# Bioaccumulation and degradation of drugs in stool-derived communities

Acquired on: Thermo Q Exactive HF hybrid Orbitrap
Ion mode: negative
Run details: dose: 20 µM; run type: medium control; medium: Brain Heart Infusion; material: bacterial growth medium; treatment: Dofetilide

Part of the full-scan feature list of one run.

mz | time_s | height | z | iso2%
129.018 | 52 | 4.4e5 | - | -
304.079 | 52 | 4.0e5 | - | -
262.096 | 52 | 3.6e5 | - | -
75.008 | 52 | 3.0e5 | - | -
601.159 | 52 | 2.5e5 | - | -
199.072 | 52 | 2.3e5 | - | -
119.036 | 52 | 1.8e5 | - | -
274.130 | 52 | 1.6e5 | - | -
432.181 | 52 | 1.6e5 | - | -
304.047 | 52 | 1.3e5 | - | -
154.032 | 52 | 1.3e5 | - | -
115.039 | 52 | 1.4e6 | - | -
241.083 | 52 | 1.3e6 | - | -
134.046 | 52 | 9.2e5 | - | -
296.082 | 52 | 4.2e5 | - | -
239.997 | 52 | 1.9e5 | - | -
386.193 | 52 | 1.5e5 | - | -
105.016 | 52 | 1.5e5 | - | -
538.209 | 53 | 6.3e5 | - | -
243.081 | 53 | 3.2e5 | - | -
127.039 | 53 | 2.9e5 | - | -
135.010 | 53 | 2.2e5 | - | -
567.247 | 53 | 1.9e5 | - | -
169.014 | 53 | 1.7e5 | - | -
242.093 | 53 | 1.5e5 | - | -
143.034 | 53 | 6.0e5 | - | -
143.045 | 53 | 2.2e5 | - | -
306.109 | 53 | 1.7e5 | - | -
112.040 | 53 | 1.3e5 | - | -
227.117 | 53 | 1.3e5 | - | -
468.247 | 54 | 1.1e6 | 1 | -
260.104 | 54 | 1.1e6 | 1 | -
272.104 | 54 | 9.8e5 | 1 | -
318.109 | 54 | 8.8e5 | 1 | -
341.044 | 54 | 7.1e5 | 1 | -
182.045 | 54 | 5.4e5 | - | -
355.076 | 54 | 3.7e5 | - | -
79.956 | 54 | 1.9e5 | - | -
242.086 | 54 | 1.6e5 | - | -
309.109 | 54 | 1.0e6 | 1 | -
169.061 | 54 | 9.7e5 | - | -
483.211 | 54 | 7.9e5 | 1 | -
286.141 | 54 | 7.9e5 | - | -
514.231 | 54 | 5.3e5 | - | -
60.280 | 54 | 5.1e5 | - | -
168.066 | 54 | 2.1e5 | - | -
537.166 | 54 | 2.0e5 | - | -
325.044 | 54 | 1.9e5 | - | -
477.246 | 54 | 1.9e5 | - | -
539.212 | 54 | 1.9e5 | - | -
181.061 | 54 | 1.7e5 | - | -
194.988 | 54 | 1.4e5 | - | -
482.262 | 54 | 8.0e5 | 1 | -
277.060 | 54 | 7.7e5 | - | -
263.104 | 54 | 5.1e5 | - | -
242.116 | 54 | 4.3e5 | - | -
171.946 | 54 | 3.9e5 | - | -
386.114 | 54 | 3.9e5 | - | -
301.083 | 54 | 3.3e5 | - | -
279.057 | 54 | 3.2e5 | - | -
248.077 | 54 | 3.0e5 | - | -
204.087 | 54 | 2.3e5 | - | -
169.098 | 54 | 2.1e5 | - | -
331.115 | 55 | 1.5e6 | 1 | -
275.104 | 55 | 1.1e6 | - | -
505.229 | 55 | 7.9e5 | - | -
60.279 | 55 | 5.2e5 | - | -
219.077 | 55 | 4.7e5 | - | -
181.098 | 55 | 3.0e5 | - | -
213.124 | 55 | 2.3e5 | - | -
596.330 | 55 | 1.9e5 | - | -
279.018 | 55 | 1.8e5 | - | -
779.293 | 55 | 1.4e5 | - | -
230.067 | 55 | 1.4e5 | - | -
198.077 | 55 | 1.2e6 | - | -
186.040 | 55 | 1.1e6 | - | -
158.045 | 55 | 8.0e5 | - | -
190.076 | 55 | 6.5e5 | - | -
157.011 | 55 | 5.1e5 | - | -
197.129 | 55 | 4.9e5 | - | -
385.070 | 55 | 4.6e5 | - | -
140.035 | 55 | 4.2e5 | - | -
271.096 | 55 | 3.8e5 | - | -
269.115 | 55 | 3.4e5 | - | -
229.952 | 55 | 2.4e5 | - | -
181.017 | 55 | 2.2e5 | - | -
517.231 | 55 | 2.2e5 | - | -
340.188 | 55 | 2.0e5 | - | -
273.092 | 55 | 1.8e5 | - | -
170.082 | 55 | 1.6e5 | - | -
271.039 | 55 | 1.6e5 | - | -
246.098 | 55 | 1.5e5 | - | -
168.030 | 55 | 1.4e5 | - | -
202.072 | 56 | 7.7e5 | - | -
277.096 | 56 | 5.3e5 | - | -
245.984 | 56 | 4.6e5 | - | -
80.964 | 56 | 4.2e5 | - | -
355.207 | 56 | 2.3e5 | - | -
386.157 | 56 | 2.3e5 | - | -
223.108 | 56 | 2.2e5 | - | -
192.023 | 56 | 1.7e5 | - | -
227.103 | 56 | 1.6e5 | - | -
155.034 | 56 | 1.3e5 | - | -
331.151 | 56 | 1.5e6 | 1 | -
208.992 | 56 | 1.3e6 | - | -
61.987 | 56 | 1.2e6 | - | -
156.030 | 56 | 5.8e5 | - | -
160.061 | 56 | 5.2e5 | - | -
362.136 | 56 | 4.6e5 | - | -
128.071 | 56 | 4.4e5 | - | -
247.099 | 56 | 4.1e5 | - | -
114.024 | 56 | 3.6e5 | - | -
79.956 | 56 | 3.1e5 | - | -
161.026 | 56 | 2.3e5 | - | -
502.232 | 56 | 2.0e5 | - | -
115.020 | 57 | 1.5e6 | - | -
186.045 | 57 | 1.3e6 | - | -
201.038 | 57 | 1.2e6 | - | -
181.050 | 57 | 1.2e6 | - | -
353.135 | 57 | 1.1e6 | 1 | -
330.167 | 57 | 1.1e6 | - | -
232.975 | 57 | 9.9e5 | - | -
332.096 | 57 | 7.3e5 | - | -
94.994 | 57 | 7.2e5 | - | -
460.230 | 57 | 6.8e5 | - | -
245.085 | 57 | 5.0e5 | - | -
316.151 | 57 | 4.7e5 | - | -
415.220 | 57 | 4.6e5 | - | -
99.925 | 57 | 4.0e5 | - | -
363.141 | 57 | 4.0e5 | - | -
135.026 | 57 | 4.0e5 | - | -
231.967 | 57 | 3.5e5 | - | -
350.136 | 57 | 3.4e5 | - | -
274.120 | 57 | 3.2e5 | - | -
119.034 | 57 | 3.1e5 | - | -
217.012 | 57 | 2.4e5 | - | -
130.992 | 57 | 2.1e5 | - | -
172.061 | 57 | 1.3e6 | - | -
179.055 | 57 | 1.2e6 | - | -
281.099 | 57 | 1.0e6 | - | -
366.177 | 57 | 6.5e5 | - | -
278.981 | 57 | 3.7e5 | - | -
198.023 | 57 | 2.7e5 | - | -
89.260 | 57 | 7.5e5 | - | -
88.788 | 57 | 7.2e5 | - | -
263.125 | 57 | 5.0e5 | - | -
159.029 | 57 | 4.6e5 | - | -
302.065 | 57 | 4.2e5 | - | -
146.082 | 57 | 3.9e5 | - | -
318.137 | 57 | 3.6e5 | - | -
410.249 | 57 | 2.9e5 | - | -
122.975 | 57 | 2.5e5 | - | -
173.045 | 58 | 1.2e6 | - | -
254.080 | 58 | 1.0e6 | - | -
87.008 | 58 | 9.8e5 | - | -
316.121 | 58 | 9.1e5 | - | -
229.033 | 58 | 7.1e5 | - | -
71.013 | 58 | 5.4e5 | - | -
206.943 | 58 | 3.8e5 | - | -
72.992 | 58 | 3.2e5 | - | -
298.177 | 58 | 2.8e5 | - | -
135.029 | 58 | 2.6e5 | - | -
260.971 | 58 | 8.6e5 | - | -
290.034 | 58 | 7.9e5 | - | -
276.055 | 58 | 3.4e5 | - | -
232.028 | 58 | 3.0e5 | - | -
392.204 | 59 | 9.3e5 | - | -
256.077 | 59 | 3.9e5 | - | -
255.026 | 59 | 3.0e5 | - | -
358.112 | 59 | 3.6e5 | - | -
98.024 | 59 | 7.1e5 | - | -
135.970 | 59 | 6.3e5 | - | -
472.230 | 59 | 5.9e5 | - | -
152.986 | 59 | 4.2e5 | - | -
258.008 | 59 | 2.9e5 | - | -
209.004 | 59 | 2.5e5 | - | -
191.014 | 59 | 2.4e5 | - | -
235.046 | 60 | 6.6e5 | - | -
92.995 | 60 | 4.0e5 | - | -
260.024 | 60 | 3.4e5 | - | -
100.003 | 60 | 3.4e5 | - | -
206.915 | 60 | 3.1e5 | - | -
354.204 | 60 | 1.5e6 | 1 | -
409.246 | 60 | 1.1e6 | - | -
165.022 | 60 | 6.7e5 | - | -
257.947 | 60 | 5.8e5 | - | -
271.963 | 60 | 4.6e5 | - | -
345.094 | 60 | 4.3e5 | - | -
182.118 | 60 | 2.8e5 | - | -
299.080 | 60 | 2.5e5 | - | -
116.664 | 61 | 7.5e5 | - | -
347.194 | 61 | 8.4e5 | - | -
117.375 | 61 | 7.5e5 | - | -
209.069 | 61 | 5.4e5 | - | -
313.102 | 61 | 3.4e5 | - | -
341.088 | 61 | 3.2e5 | - | -
269.034 | 61 | 3.2e5 | - | -
114.055 | 61 | 2.9e5 | - | -
248.902 | 61 | 1.9e5 | - | -
216.944 | 62 | 1.3e6 | - | -
68.995 | 62 | 9.3e5 | - | -
220.065 | 62 | 6.6e5 | - | -
273.002 | 62 | 5.8e5 | - | -
131.090 | 62 | 5.3e5 | - | -
236.089 | 62 | 4.6e5 | - | -
281.026 | 62 | 1.5e5 | - | -
343.151 | 62 | 1.2e6 | - | -
128.931 | 62 | 8.3e5 | - | -
231.012 | 62 | 6.7e5 | - | -
329.191 | 62 | 4.7e5 | - | -
390.180 | 62 | 4.1e5 | - | -
263.104 | 62 | 2.4e5 | - | -
143.034 | 62 | 1.9e5 | - | -
112.964 | 62 | 2.5e5 | - | -
410.249 | 62 | 2.5e5 | - | -
274.120 | 63 | 4.5e5 | - | -
128.996 | 63 | 2.8e5 | - | -
449.204 | 63 | 2.8e5 | - | -
388.188 | 63 | 2.0e5 | - | -
439.256 | 63 | 1.5e5 | - | -
152.035 | 63 | 5.2e5 | - | -
273.073 | 63 | 4.6e5 | - | -
211.008 | 63 | 2.6e5 | - | -
438.165 | 63 | 2.0e5 | - | -
231.068 | 63 | 1.9e5 | - | -
192.023 | 63 | 1.5e5 | - | -
425.241 | 64 | 1.3e6 | 1 | -
399.189 | 64 | 8.6e5 | - | -
501.200 | 64 | 6.0e5 | - | -
287.086 | 64 | 2.7e5 | - | -
397.033 | 64 | 2.4e5 | - | -
263.044 | 64 | 2.1e5 | - | -
233.154 | 64 | 1.9e5 | - | -
466.231 | 64 | 1.7e5 | - | -
566.283 | 64 | 1.5e5 | - | -
226.072 | 64 | 1.1e6 | - | -
365.097 | 64 | 4.3e5 | - | -
227.067 | 64 | 2.9e5 | - | -
259.001 | 64 | 2.6e5 | - | -
453.163 | 64 | 2.2e5 | - | -
473.165 | 64 | 2.1e5 | - | -
137.035 | 64 | 1.9e5 | - | -
287.161 | 64 | 1.6e5 | - | -
215.103 | 64 | 5.6e5 | - | -
470.172 | 64 | 4.3e5 | - | -
165.066 | 64 | 3.7e5 | - | -
153.066 | 64 | 2.0e5 | - | -
535.187 | 64 | 1.7e5 | - | -
272.162 | 64 | 1.5e5 | - | -
162.982 | 64 | 1.5e5 | - | -
181.098 | 65 | 6.7e5 | - | -
293.076 | 65 | 2.3e5 | - | -
438.200 | 65 | 1.4e5 | - | -
485.171 | 65 | 1.3e6 | 1 | -
226.085 | 65 | 5.2e5 | - | -
315.120 | 65 | 2.9e5 | - | -
320.099 | 65 | 2.3e5 | - | -
519.159 | 66 | 3.1e5 | - | -
161.081 | 66 | 1.8e5 | - | -
257.006 | 66 | 1.7e5 | - | -
244.076 | 66 | 1.2e6 | 1 | -
558.159 | 66 | 1.1e6 | 1 | -
666.228 | 66 | 1.0e6 | 1 | -
325.013 | 66 | 2.8e5 | - | -
700.216 | 67 | 8.6e5 | 1 | 21
148.062 | 67 | 7.4e5 | - | -
89.027 | 67 | 3.0e5 | - | -
462.114 | 67 | 3.0e5 | - | -
453.200 | 67 | 1.3e6 | 1 | -
212.104 | 67 | 6.0e5 | - | -
110.033 | 67 | 2.6e5 | - | -
110.035 | 67 | 2.0e5 | - | -
769.327 | 67 | 1.9e5 | - | -
361.147 | 67 | 1.4e5 | - | -
526.091 | 67 | 1.3e5 | - | -
503.128 | 67 | 1.1e6 | - | -
668.245 | 67 | 9.8e5 | 1 | 12
202.108 | 67 | 6.2e5 | 1 | -
487.187 | 67 | 5.9e5 | 1 | -
261.072 | 67 | 3.9e5 | - | -
524.094 | 67 | 3.0e5 | - | -
650.152 | 67 | 1.9e5 | - | -
117.055 | 67 | 1.8e5 | - | -
167.082 | 67 | 1.4e5 | - | -
781.329 | 67 | 1.4e5 | - | -
679.161 | 67 | 1.3e5 | - | -
472.188 | 67 | 1.3e5 | - | -
147.029 | 68 | 1.2e6 | - | -
61.987 | 68 | 3.9e5 | - | -
327.029 | 68 | 2.7e5 | - | -
228.100 | 68 | 2.0e5 | - | -
317.135 | 68 | 1.5e5 | - | -
455.215 | 68 | 7.7e5 | 1 | -
316.065 | 68 | 3.2e5 | - | -
261.080 | 68 | 1.4e5 | - | -
174.077 | 69 | 1.3e6 | - | -
101.024 | 69 | 6.2e5 | - | -
196.072 | 69 | 2.5e5 | - | -
248.078 | 69 | 2.1e5 | - | -
138.055 | 69 | 1.7e5 | - | -
131.071 | 69 | 1.4e5 | - | -
230.067 | 69 | 4.8e5 | - | -
186.077 | 69 | 2.5e5 | - | -
504.131 | 69 | 2.5e5 | - | -
169.061 | 69 | 2.1e5 | - | -
263.080 | 69 | 1.7e5 | - | -
168.066 | 69 | 1.0e6 | 1 | -
403.184 | 69 | 1.8e5 | - | -
201.051 | 69 | 1.8e5 | - | -
238.049 | 69 | 1.5e5 | - | -
439.969 | 69 | 1.4e5 | - | -
175.061 | 70 | 5.7e5 | 1 | -
203.997 | 70 | 4.4e5 | - | -
182.093 | 70 | 4.0e5 | - | -
227.044 | 70 | 2.9e5 | - | -
126.055 | 70 | 1.5e5 | - | -
273.146 | 70 | 1.5e5 | - | -
296.125 | 70 | 1.5e5 | - | -
211.072 | 70 | 1.2e6 | - | -
171.946 | 70 | 3.4e5 | - | -
269.114 | 70 | 2.1e5 | - | -
179.038 | 71 | 2.6e5 | - | -
256.119 | 71 | 1.5e5 | - | -
279.018 | 71 | 1.3e5 | - | -
157.011 | 71 | 1.9e5 | - | -
213.124 | 72 | 6.2e5 | 1 | -
310.097 | 72 | 1.6e5 | - | -
80.916 | 72 | 6.7e5 | - | -
326.110 | 72 | 1.7e5 | - | -
424.150 | 72 | 1.4e5 | - | -
78.918 | 72 | 7.6e5 | - | -
258.092 | 72 | 3.0e5 | - | -
239.077 | 73 | 1.7e5 | - | -
160.051 | 73 | 1.6e5 | - | -
88.039 | 73 | 6.5e5 | - | -
335.092 | 73 | 1.4e5 | - | -
204.041 | 74 | 9.1e5 | 1 | -
376.165 | 74 | 3.5e5 | 1 | 46
454.181 | 74 | 2.0e5 | - | -
164.035 | 74 | 1.6e5 | - | -
333.083 | 74 | 1.5e5 | - | -
299.115 | 74 | 1.1e6 | 1 | -
149.045 | 74 | 4.5e5 | - | -
226.119 | 74 | 4.4e5 | - | -
113.024 | 74 | 3.2e5 | - | -
195.051 | 74 | 2.9e5 | - | -
131.034 | 74 | 2.6e5 | - | -
206.012 | 74 | 1.6e5 | - | -
354.046 | 74 | 1.5e5 | - | -
502.231 | 74 | 1.3e5 | - | -
320.125 | 75 | 5.2e5 | 1 | -
235.926 | 75 | 2.5e5 | - | -
89.039 | 75 | 4.2e5 | - | -
648.218 | 75 | 3.3e5 | 1 | -
554.125 | 75 | 2.7e5 | 1 | -
117.042 | 75 | 2.3e5 | - | -
345.121 | 76 | 4.9e5 | 1 | -
227.167 | 76 | 2.6e5 | - | -
259.055 | 76 | 2.1e5 | - | -
524.051 | 76 | 1.9e5 | 1 | -
177.040 | 76 | 6.8e5 | - | -
257.114 | 76 | 4.5e5 | 1 | -
341.191 | 76 | 3.7e5 | - | -
571.191 | 76 | 3.0e5 | 1 | -
321.070 | 76 | 2.1e5 | - | -
226.986 | 77 | 2.7e5 | - | -
435.188 | 77 | 2.6e5 | - | -
527.226 | 77 | 1.6e5 | - | -
163.006 | 77 | 1.5e5 | - | -
276.120 | 77 | 2.4e5 | - | -
373.173 | 77 | 2.0e5 | - | -
444.181 | 77 | 1.4e5 | - | -
224.988 | 78 | 2.1e5 | - | -
223.080 | 78 | 1.8e5 | - | -
289.002 | 78 | 5.3e5 | - | -
82.953 | 78 | 5.1e5 | - | -
182.045 | 78 | 5.1e5 | - | -
381.039 | 78 | 3.8e5 | 1 | -
358.162 | 78 | 3.2e5 | - | -
227.164 | 78 | 2.2e5 | - | -
205.091 | 78 | 2.0e5 | - | -
198.038 | 78 | 2.0e5 | - | -
309.046 | 78 | 1.8e5 | - | -
338.136 | 78 | 1.7e5 | - | -
422.112 | 78 | 1.5e6 | 1 | -
100.933 | 78 | 1.0e6 | - | -
314.172 | 78 | 6.0e5 | 1 | -
89.008 | 78 | 2.4e5 | - | -
311.044 | 78 | 2.0e5 | - | -
261.109 | 78 | 1.6e5 | - | -
229.976 | 78 | 1.5e5 | - | -
257.024 | 78 | 1.3e5 | - | -
420.114 | 79 | 1.5e6 | - | -
287.004 | 79 | 4.7e5 | - | -
394.098 | 79 | 4.5e5 | 1 | 88
379.041 | 79 | 3.7e5 | - | -
380.146 | 79 | 3.7e5 | 1 | -
197.093 | 79 | 2.9e5 | - | -
145.050 | 79 | 1.9e5 | - | -
335.110 | 79 | 1.5e5 | - | -
